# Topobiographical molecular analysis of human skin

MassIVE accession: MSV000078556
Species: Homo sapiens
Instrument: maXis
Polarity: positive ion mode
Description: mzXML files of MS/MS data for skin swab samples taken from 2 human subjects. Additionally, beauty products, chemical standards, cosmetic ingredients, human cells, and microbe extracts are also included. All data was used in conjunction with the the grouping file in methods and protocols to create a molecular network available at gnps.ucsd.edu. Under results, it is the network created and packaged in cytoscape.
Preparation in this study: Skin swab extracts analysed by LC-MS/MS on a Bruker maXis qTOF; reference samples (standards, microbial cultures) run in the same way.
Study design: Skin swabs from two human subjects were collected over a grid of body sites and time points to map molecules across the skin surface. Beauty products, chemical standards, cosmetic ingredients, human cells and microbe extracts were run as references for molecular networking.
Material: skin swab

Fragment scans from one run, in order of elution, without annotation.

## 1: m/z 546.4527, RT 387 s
MAJOR (> 33 %): 337.1030 403.2318 529.3735
MODERATE (8–33 %): 119.0166 133.0885 165.0964 177.0867 177.1105 195.0888 210.1143 221.1433 227.0912 243.1554 246.0920 291.2311 336.2541 338.1075 387.2547 441.3144 450.2604 453.2313 459.2834 516.3380 530.3785 531.3669 543.3372
MINOR (≤ 8 %): 182.0075 189.0460

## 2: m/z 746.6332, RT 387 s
MAJOR (> 33 %): 109.0960 127.1487 132.1176 147.0961 149.1311 179.0927 249.1539 255.1540 265.1673 271.2617 285.0760 322.1288 373.2390 391.2087 395.3529 416.2229 429.1731 443.2798 445.7321 459.1897 476.1651 477.0984 565.6968 568.9267 727.5220 729.5283 730.5372 744.5442

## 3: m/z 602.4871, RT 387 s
MAJOR (> 33 %): 365.1339
MODERATE (8–33 %): 105.0340 133.0860 151.9268 155.0987 233.0807 234.0868 243.1563 261.1105 366.1404 381.0960 382.0946 399.2686 479.1642 480.7927 593.9081 594.4110 594.9180 600.3768 600.8751
MINOR (≤ 8 %): 161.0997 383.1454 425.3386 480.1608 499.1938 502.2950 557.3713 599.3943

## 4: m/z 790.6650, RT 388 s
MAJOR (> 33 %): 128.0606 133.0832 155.0775 163.0665 218.1090 243.1439 245.1478 293.1389 309.1755 359.2292 365.1398 430.3891 474.2709 479.3289 496.0934 545.3169 574.7655 584.1946 606.3440 614.2819 635.0687 676.3400 771.5555 772.5476 773.5667 774.5547 775.5902 788.5740

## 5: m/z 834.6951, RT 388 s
MAJOR (> 33 %): 127.0590 133.0869 177.1137 207.1333 237.1143 282.0191 315.2958 324.1232 441.7280 451.2398 519.2717 525.2486 534.6531 559.0438 585.3582 635.3844 816.5625 817.5984 832.6070
MODERATE (8–33 %): 121.0997 145.0510 195.1193 233.0809 295.1509 344.9555 379.0117 785.3666 807.9717

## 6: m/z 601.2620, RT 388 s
MAJOR (> 33 %): 365.1370
MODERATE (8–33 %): 105.0370 111.1178 133.0864 163.0753 177.1087 227.2424 261.1106 298.7396 299.2507 320.7551 342.7659 366.1395 419.2223 472.7873 502.8120 575.3525 583.4456 593.9267 594.4230 596.9104
MINOR (≤ 8 %): 99.1175 124.0846 161.0620 188.1041 196.1011 347.2084 564.3173

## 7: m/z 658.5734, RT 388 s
MAJOR (> 33 %): 97.1048 133.0863 365.1361 641.4832 642.4813 656.4909
MODERATE (8–33 %): 111.1219 165.0736 177.1186 227.2323 229.0402 298.7385 302.1469 309.1847 313.2728 319.2199 323.2327 337.0926 454.3499 497.3169 512.2190 542.0071 553.0054 557.8132 591.0538 601.1950 603.2101 607.4319

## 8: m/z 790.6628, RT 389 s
MAJOR (> 33 %): 177.1097 183.2006 253.1608 280.1626 315.2871 327.2057 403.3357 429.3258 501.5738 543.2809 554.7602 745.2551 771.5385 773.5622 774.5687 775.5649 788.0162 788.5825 788.9766
MODERATE (8–33 %): 133.0848 149.0584 183.0822 222.9961 225.1450 261.1248 446.2196 476.2306 477.3029

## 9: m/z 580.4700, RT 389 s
MAJOR (> 33 %): 149.0588 163.0764 578.3583
MODERATE (8–33 %): 105.0343 108.0850 133.0832 136.1150 150.0603 151.0605 164.0800 177.1190 193.0835 209.1932 221.1172 252.8346 254.1547 263.0497 337.0994 341.1026 365.1290 371.2407 399.1458 455.2785 571.9000 572.4031 572.8972 576.8653 578.8622

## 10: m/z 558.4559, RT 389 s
MAJOR (> 33 %): 261.1100 549.8873 556.3454 556.8496
MODERATE (8–33 %): 124.0758 133.0850 133.8281 177.1113 221.1354 243.1637 262.1059 265.1674 295.1067 317.7121 319.2252 381.2061 395.7685 457.3062 458.7811 519.3582 549.9937 550.3927 550.7307 550.8846 552.3707 552.8706 553.3702 556.4283

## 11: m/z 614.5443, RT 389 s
MAJOR (> 33 %): 309.1886 319.2237 415.2520 597.4542 598.4519 612.4704
MODERATE (8–33 %): 117.0906 119.0905 133.0866 140.0494 144.0877 163.0768 199.1002 221.1375 222.1448 257.0155 265.1592 267.1774 323.1040 337.1016 375.2510 398.2564 407.2946 464.7843 487.5395 498.3106 553.4123 595.4371

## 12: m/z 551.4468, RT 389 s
MAJOR (> 33 %): 133.0857 177.1109 221.1372 271.2652 337.1153 338.1087 377.2185 458.7965 499.3453 541.3732 542.8784 543.3778 545.3528 549.8882
MODERATE (8–33 %): 199.0889 213.2184 252.1742 317.7068 318.1942 428.7616 430.1915 431.4130 439.3788 461.7672 469.4986 516.8238 538.4902 548.3814

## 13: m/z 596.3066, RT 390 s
MAJOR (> 33 %): 105.0335 149.0604 163.0759 193.0861 341.1022
MODERATE (8–33 %): 106.0367 133.0871 150.0599 164.0791 177.1122 221.1151 342.1042 369.1361 399.1477 400.1506
MINOR (≤ 8 %): 162.9651 218.1004 233.0872 261.0380 297.1906 315.2961 337.1128 346.2495 375.2511 401.1385 415.2457 503.8251 571.8524

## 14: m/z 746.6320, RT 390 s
MAJOR (> 33 %): 131.0708 133.0841 221.1354 265.1649 332.2097 402.1666 415.2544 451.3247 483.3605 729.5284 730.5389 744.5479
MODERATE (8–33 %): 121.0667 125.1323 168.0889 177.1213 183.2329 233.1787 235.1499 315.2933 370.3524 400.3623 441.2850 486.3242 529.3218 548.3582 579.2748 580.2946

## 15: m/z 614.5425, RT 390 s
MAJOR (> 33 %): 133.0851 597.4575 612.4628
MODERATE (8–33 %): 111.1157 131.0708 141.1103 157.1221 177.1092 188.1090 219.1235 221.1400 222.1341 280.1093 313.2693 337.1011 354.1975 415.2482 416.2530 437.0272 462.5067 494.7794 552.4352 582.3659 583.8395 595.4417 598.4595 609.3054 611.4324

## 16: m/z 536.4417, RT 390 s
MAJOR (> 33 %): 133.0869 527.8759 528.3763 530.3527 530.8453 534.3517
MODERATE (8–33 %): 139.1474 199.1240 222.1401 223.1276 261.1069 262.1185 265.1662 276.1600 331.1832 343.2665 365.1250 428.7756 437.2766 439.2511 464.3172 494.3260 519.8704 521.7717 529.3666 530.4551 533.3873 534.8347

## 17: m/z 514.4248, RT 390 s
MAJOR (> 33 %): 505.8617 506.3638 506.8597 507.3600 508.3387 512.3224
MODERATE (8–33 %): 102.0686 124.0836 133.0865 201.0830 221.1380 243.1489 244.1218 258.2027 365.2998 376.1953 384.7431 415.2563 417.7418 433.7620 486.8285 506.9854 508.8417 512.0015 512.4237 512.4800 512.6756 512.8241

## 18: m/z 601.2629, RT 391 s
MAJOR (> 33 %): 261.1096 365.1359
MODERATE (8–33 %): 133.0863 149.0682 163.0731 164.0746 177.1112 178.1203 210.1171 221.1336 222.1254 233.0751 262.1152 271.2586 331.1718 366.1396 384.2673 479.1690 480.1755 494.2897 502.8215 567.2589 583.4360 584.4374 593.9155 594.4137 596.3940 596.9221

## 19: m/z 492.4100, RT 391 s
MAJOR (> 33 %): 483.8481 484.3510 486.3257 490.3168
MODERATE (8–33 %): 133.0865 134.0881 177.1106 188.1041 243.1534 252.1584 254.1420 271.2635 274.1546 301.2179 309.1893 318.7158 339.7134 377.2166 384.2413 392.7477 393.2536 484.8511 485.3204 485.8520 486.8333 487.3254 489.3504 490.8100

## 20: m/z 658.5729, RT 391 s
MAJOR (> 33 %): 133.0857 177.1107 221.1414 265.1625 459.2744 639.4604 641.4822 642.4942 656.4924
MODERATE (8–33 %): 111.0758 145.0200 147.1034 151.1118 183.2102 184.2139 199.0721 233.0659 269.2484 273.1777 309.1890 315.3043 323.1075 365.1425 371.2215 420.3018 501.7296 549.8350 596.7034

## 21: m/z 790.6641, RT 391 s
MAJOR (> 33 %): 177.1121 773.5635 774.5627 788.5615
MODERATE (8–33 %): 111.1168 127.1487 133.0876 134.1065 135.1077 189.1281 221.1387 222.1358 225.1480 259.0340 309.1991 315.2924 327.1912 393.2212 485.2830 501.2754 556.8179 579.3464 606.9614 663.7975 744.3921 771.5260 772.5513 787.3925

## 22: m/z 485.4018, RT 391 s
MAJOR (> 33 %): 133.0853 476.8397 477.3426 479.3179 482.4055 483.8474
MODERATE (8–33 %): 166.0842 243.1491 294.1817 338.2308 384.2342 392.7481 395.2243 407.3355 419.2236 465.3759 466.3881 477.8404 479.8198 483.3000 483.4064
MINOR (≤ 8 %): 155.0999 252.1540 271.2610 301.2697 323.2327 392.7836 395.7236

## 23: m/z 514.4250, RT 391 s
MAJOR (> 33 %): 505.8596 506.3654 506.8671 508.3425
MODERATE (8–33 %): 102.0729 177.1133 196.0927 210.1202 243.1553 276.1542 298.1819 402.3499 414.7643 415.2502 419.3403 442.7987 495.3900 497.3167 497.8435 502.8347 505.9337 506.6673 507.0166 508.8467 509.4731 512.3235 512.4139 512.8248

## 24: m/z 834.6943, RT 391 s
MAJOR (> 33 %): 103.0818 105.0696 111.1184 131.0821 135.0846 142.9871 178.0827 179.0902 189.1281 220.1282 242.1096 268.1337 309.1932 384.1660 397.2254 405.1385 434.0684 439.2120 441.2604 504.3071 607.3028 635.5452 722.4125 736.3498 747.6886 817.5903 818.5780 832.5942

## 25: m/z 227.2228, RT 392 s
MAJOR (> 33 %): 135.1164 191.1798 209.1909
MODERATE (8–33 %): 93.0683 97.0657 97.1007 107.0847 109.1009 111.1183 121.0993 123.1175 125.0976 125.1334 139.1093 141.1339 143.1394 149.0594 149.1307 153.1261 182.1015 192.1823 210.1938 212.0383
MINOR (≤ 8 %): 112.0840 112.1201 129.0956 184.9270 188.9340

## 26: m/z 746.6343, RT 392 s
MAJOR (> 33 %): 133.0849 221.1390 729.5322 744.5436
MODERATE (8–33 %): 105.0737 111.1165 127.1488 177.1138 189.0434 200.0749 204.1311 265.1500 283.1602 315.2924 333.2033 365.1325 397.2351 439.9750 449.6830 479.8693 491.2122 602.0972 637.1854 712.5385 730.5485 731.5393 731.7952 732.9521

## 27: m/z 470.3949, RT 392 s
MAJOR (> 33 %): 461.8387 462.3377 464.3143
MODERATE (8–33 %): 221.1383 232.1299 261.1093 342.7643 362.2346 370.7363 371.2384 373.2142 451.3627 464.8135 465.3142 468.3014 468.8022
MINOR (≤ 8 %): 177.1115 208.1477 243.1459 301.1903 333.1864 406.2680 443.3165 452.3665 453.3238 453.8276 462.8375 468.3919

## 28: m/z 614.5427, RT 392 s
MAJOR (> 33 %): 597.4542 598.4601
MODERATE (8–33 %): 117.0875 121.0951 125.1300 133.0846 134.0882 144.0734 177.1100 215.0689 221.1385 222.1397 265.1046 271.2655 298.1751 298.7343 309.2049 313.1320 315.2927 355.1823 365.1404 371.2177 416.2578 444.3231 468.8052 607.8926 608.4222 612.4629

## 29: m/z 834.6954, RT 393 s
MAJOR (> 33 %): 221.1406 817.5859 818.5931
MODERATE (8–33 %): 133.0883 134.0858 155.1444 161.1181 177.1081 185.1542 195.0666 236.1754 265.1573 315.2839 344.6898 397.2332 458.8831 536.7657 538.3884 587.0385 587.3348 606.2708 635.3750 636.3674 773.5707 796.0963 803.9924 826.1303 832.2108

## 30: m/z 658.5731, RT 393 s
MAJOR (> 33 %): 641.4865 642.4860
MODERATE (8–33 %): 133.0855 177.1105 187.0012 193.1635 243.1223 265.1598 280.1125 281.2184 298.7521 309.1931 315.2935 329.7678 451.3217 459.2802 460.2857 597.4621 635.8408 643.4855 651.9048 656.4898
MINOR (≤ 8 %): 101.9504 126.1306 178.1176 257.1334 327.1768 366.8479

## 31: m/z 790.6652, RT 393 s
MAJOR (> 33 %): 221.1407 773.5665 774.5652
MODERATE (8–33 %): 133.0869 161.1141 177.1075 219.0380 219.1263 265.1712 266.1675 267.1754 272.1434 315.2903 337.1090 397.2530 407.2463 436.2625 441.2593 473.3233 509.4101 525.0330 547.3271 554.4322 591.3536 661.0953 730.4186 775.5610 778.5447

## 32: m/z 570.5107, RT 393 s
MAJOR (> 33 %): 133.0861 177.1122 472.2889 553.4337 554.4351
MODERATE (8–33 %): 102.0708 117.0918 143.0727 174.0754 221.1376 222.1388 223.2366 234.1416 243.1605 265.1617 283.1758 321.2659 327.2091 337.0985 371.2287 372.2309 459.2921 538.3284 538.9006 551.4152 555.4370 560.8488 568.4440

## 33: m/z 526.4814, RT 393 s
MAJOR (> 33 %): 177.1105 221.1377 509.4023 510.4099
MODERATE (8–33 %): 113.1368 117.0918 133.0861 184.2138 199.1201 254.1419 265.1624 271.2632 277.1143 303.0426 315.2887 316.2853 327.2007 428.2758 436.7734 454.5489 494.3206 505.3011 507.3891 524.4105
MINOR (≤ 8 %): 135.0753 210.1260 222.1565 251.0356

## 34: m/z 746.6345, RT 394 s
MAJOR (> 33 %): 729.5336 730.5404
MODERATE (8–33 %): 127.1487 131.0843 133.0836 135.0954 161.1198 177.1138 178.1167 219.1174 221.1358 259.1075 265.1811 271.2614 309.1956 315.2881 464.1882 508.8984 529.3104 547.3286 548.3279 613.9911 726.3239 731.5435 732.5425 744.5465 744.9070 744.9450

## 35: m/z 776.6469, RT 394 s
MAJOR (> 33 %): 177.1116 265.1650 315.2886 759.5447 760.5460 773.5573 774.5731
MODERATE (8–33 %): 105.0390 117.0896 133.0856 142.0755 175.1036 178.1166 206.1129 221.1413 257.0695 258.2408 271.2663 309.1880 345.2953 383.1882 396.6942 397.2393 400.2465 472.2941 541.2108 626.9523 725.1026

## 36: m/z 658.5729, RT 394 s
MAJOR (> 33 %): 641.4822 642.4912 656.4909
MODERATE (8–33 %): 113.1325 133.0608 133.0822 173.1008 181.1929 183.2139 198.1556 221.1359 229.0882 265.1647 267.1819 365.1372 371.2336 408.1494 459.2800 486.1900 505.3030 553.4290 561.3997 564.4112 614.3842 621.4152 637.3606 639.4133 640.4636

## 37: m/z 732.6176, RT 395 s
MAJOR (> 33 %): 133.0870 177.1120 221.1400 265.1682 271.2543 301.2745 547.3376 715.5193 716.5185 729.5364 730.5441
MODERATE (8–33 %): 175.0921 219.1174 239.1516 255.1571 295.6874 315.2909 337.1028 353.2236 357.9378 368.2277 397.2727 401.0465 441.2642 548.3450 580.8162 590.7536 626.7980

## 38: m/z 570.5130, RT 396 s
MAJOR (> 33 %): 133.0846 371.2278 553.4301 554.4299
MODERATE (8–33 %): 177.1123 178.1162 183.2095 199.1232 221.1377 233.0720 265.1648 271.2609 309.1941 316.2866 465.3756 509.4074 538.3369 538.8415 549.3304 551.4113 568.8448
MINOR (≤ 8 %): 155.0960 227.2363 230.1487 240.0411 248.0485 327.2003 372.2282

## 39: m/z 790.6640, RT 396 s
MAJOR (> 33 %): 773.5549 774.5721
MODERATE (8–33 %): 99.1115 133.0830 177.1102 221.1293 222.1416 227.2354 233.1841 271.2657 287.1410 315.2850 353.2107 361.2520 441.2750 485.2863 490.5907 495.9207 550.5762 573.3295 590.2801 688.9481 707.3672 707.4911 708.5046 711.3018 775.5702 786.6989

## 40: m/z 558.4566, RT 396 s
MAJOR (> 33 %): 549.8881 550.3917 550.8888 552.3622
MODERATE (8–33 %): 103.0353 111.0737 115.0759 127.1454 133.0859 155.1022 177.1096 209.1211 221.1382 233.0779 265.1595 279.8296 283.2626 342.7580 381.3653 458.7871 459.7867 461.2621 494.3058 530.8378 551.3875 552.8605 556.4402

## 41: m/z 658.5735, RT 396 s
MAJOR (> 33 %): 641.4821 642.4848
MODERATE (8–33 %): 133.0860 177.1103 221.1394 265.1621 271.2632 309.1886 315.2921 353.2169 459.2813 561.3984 643.4925
MINOR (≤ 8 %): 89.0604 117.0888 125.1344 181.1946 183.2141 267.1836 295.7044 312.7518 317.1307 397.2457 460.2835 465.3837 644.4949 656.4932 656.9348

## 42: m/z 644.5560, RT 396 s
MAJOR (> 33 %): 627.4663
MODERATE (8–33 %): 113.1346 133.0865 177.1114 213.2162 221.1342 257.2446 265.1622 301.2740 309.1877 353.2166 459.2787 460.2850 561.4022 562.4035 628.4711 641.4769 642.4941
MINOR (≤ 8 %): 131.0644 161.1142 178.1170 222.1445 227.2341 272.2646 389.3190 540.4142 547.3383 583.4307

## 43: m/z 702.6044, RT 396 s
MAJOR (> 33 %): 605.4207 685.5098 686.5071
MODERATE (8–33 %): 127.1475 133.0853 163.0731 177.1116 184.2083 221.1414 265.1635 309.1884 353.2161 365.1367 397.2396 428.2096 502.1656 503.3059 587.4084 606.4280 687.5145
MINOR (≤ 8 %): 103.0393 139.1167 157.1045 165.0581 211.0404 535.4395 539.8331 621.3860

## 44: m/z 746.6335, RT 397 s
MAJOR (> 33 %): 133.0858 729.5376 730.5336
MODERATE (8–33 %): 89.0590 107.0805 161.1299 177.1115 221.1425 309.1912 327.2023 353.2150 378.2803 383.8656 404.3541 413.1819 438.1496 448.5279 507.0072 547.3298 549.2519 590.9081 605.9228 649.4177 650.4534 685.5302 731.5434 744.5414 744.9628

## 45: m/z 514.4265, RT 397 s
MAJOR (> 33 %): 505.8617 506.3625 508.3398
MODERATE (8–33 %): 124.0797 133.0878 221.1369 233.0720 414.7593 415.2624 417.2383 497.8448 506.8667 507.3659 508.8478 509.3371
MINOR (≤ 8 %): 102.0676 111.1176 127.1497 276.1597 317.7092 327.2053 333.1833 406.2509 406.7513 495.3843 497.3539 506.1409 512.4153

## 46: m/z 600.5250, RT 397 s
MAJOR (> 33 %): 583.4404 584.4435
MODERATE (8–33 %): 133.0852 161.1148 177.1144 221.1358 257.2491 265.1670 283.1809 301.2722 365.1372 415.2535 597.4531 598.4626
MINOR (≤ 8 %): 117.0882 134.0893 239.1474 271.2638 309.1931 353.2186 366.1355 416.2534 450.2687 494.3212 495.3942 502.8098 585.4470 593.9164

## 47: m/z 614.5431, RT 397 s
MAJOR (> 33 %): 597.4570
MODERATE (8–33 %): 115.1123 133.0852 177.1129 221.1376 271.2628 309.1899 315.2889 415.2543 416.2570 598.4603 599.4645
MINOR (≤ 8 %): 173.1540 183.2147 222.1408 227.2395 231.1953 265.1623 283.1661 327.1973 337.1057 397.2311 491.3863 513.7769 600.4665

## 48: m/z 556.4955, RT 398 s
MAJOR (> 33 %): 539.4146 540.4179
MODERATE (8–33 %): 133.0866 177.1133 257.2491 265.1647 301.2749 371.2262 541.4197
MINOR (≤ 8 %): 127.1453 161.1187 221.1360 271.2646 283.1707 310.2014 315.2821 316.2923 327.2006 328.2061 345.3016 353.2095 450.7697 451.3640 458.7882 459.7925 542.4215 549.8969 554.4299

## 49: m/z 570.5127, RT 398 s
MAJOR (> 33 %): 553.4296
MODERATE (8–33 %): 133.0849 177.1125 221.1367 271.2672 315.2902 371.2284 554.4346 555.4362
MINOR (≤ 8 %): 117.0901 239.1455 265.1683 283.1749 309.1910 316.2880 337.1100 372.2320 421.3528 465.3770

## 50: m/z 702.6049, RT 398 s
MAJOR (> 33 %): 365.1344 685.5086 686.5113
MODERATE (8–33 %): 133.0830 177.1128 183.2091 221.1383 265.1666 271.2688 309.1949 315.2873 327.2014 343.1563 353.2236 397.2450 441.2747 459.2834 503.3117 605.4287 688.5478 700.4604
MINOR (≤ 8 %): 89.0611 255.2144 355.2083 583.6518 626.7683 687.5172 700.8988

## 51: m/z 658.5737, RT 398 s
MAJOR (> 33 %): 641.4858 642.4875
MODERATE (8–33 %): 133.0880 177.1144 183.2059 221.1389 227.2381 265.1653 309.1928 315.2915 337.1112 353.2146 397.2352 459.2799 475.7271 597.4514 643.4873
MINOR (≤ 8 %): 127.1397 175.0961 223.0316 228.2444 272.2653 371.2307 460.2899 516.8461 617.3461 626.4121 656.4257
